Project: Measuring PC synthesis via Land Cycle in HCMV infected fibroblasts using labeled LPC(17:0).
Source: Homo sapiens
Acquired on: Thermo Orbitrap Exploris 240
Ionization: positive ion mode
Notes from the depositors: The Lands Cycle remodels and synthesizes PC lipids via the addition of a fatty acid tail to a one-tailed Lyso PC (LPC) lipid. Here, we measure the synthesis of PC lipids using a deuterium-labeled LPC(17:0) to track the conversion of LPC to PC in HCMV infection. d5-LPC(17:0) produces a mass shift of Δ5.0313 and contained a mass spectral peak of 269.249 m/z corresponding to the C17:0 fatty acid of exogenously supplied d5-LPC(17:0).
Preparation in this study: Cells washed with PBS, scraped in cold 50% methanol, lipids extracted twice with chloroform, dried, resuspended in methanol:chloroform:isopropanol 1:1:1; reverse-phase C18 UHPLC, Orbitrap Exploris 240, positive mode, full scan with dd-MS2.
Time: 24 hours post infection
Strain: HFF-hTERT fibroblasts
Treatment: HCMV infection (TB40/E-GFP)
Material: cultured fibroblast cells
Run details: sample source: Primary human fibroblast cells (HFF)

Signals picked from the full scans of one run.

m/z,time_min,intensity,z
1645.3392,8.30,3.0e5,1
900.6479,8.30,2.0e5,-
868.6041,8.30,1.9e5,1
564.4317,8.30,1.5e5,-
934.6389,8.30,1.5e5,-
1139.8219,8.30,1.1e5,-
831.6602,8.30,9.5e4,-
704.5194,8.30,9.0e4,-
839.6785,8.31,8.0e5,1
426.3193,8.31,3.8e5,2
867.1520,8.31,2.2e5,-
858.6621,8.31,2.2e5,-
879.6708,8.31,1.8e5,-
820.1511,8.31,1.3e5,-
560.4794,8.31,1.1e5,-
904.6575,8.32,6.3e5,1
851.6389,8.32,5.4e5,-
890.6641,8.32,4.6e5,1
833.1608,8.32,3.7e5,-
869.6618,8.32,2.7e5,2
920.6436,8.32,2.6e5,1
203.0855,8.32,2.4e5,-
805.5921,8.32,2.0e5,-
847.6281,8.32,1.8e5,-
825.1747,8.32,1.8e5,-
763.5312,8.32,1.7e5,-
904.1565,8.32,1.6e5,-
442.2952,8.32,1.5e5,-
630.4789,8.32,1.3e5,-
899.6408,8.32,1.1e5,-
720.5552,8.32,1.1e5,-
341.2687,8.32,1.0e5,-
896.6291,8.32,8.5e4,-
894.6258,8.33,2.9e5,-
965.6245,8.33,2.8e5,1
971.6407,8.33,2.7e5,-
603.4959,8.33,1.5e5,-
933.6352,8.33,1.4e5,-
1033.6120,8.33,1.3e5,-
865.1469,8.33,1.2e5,-
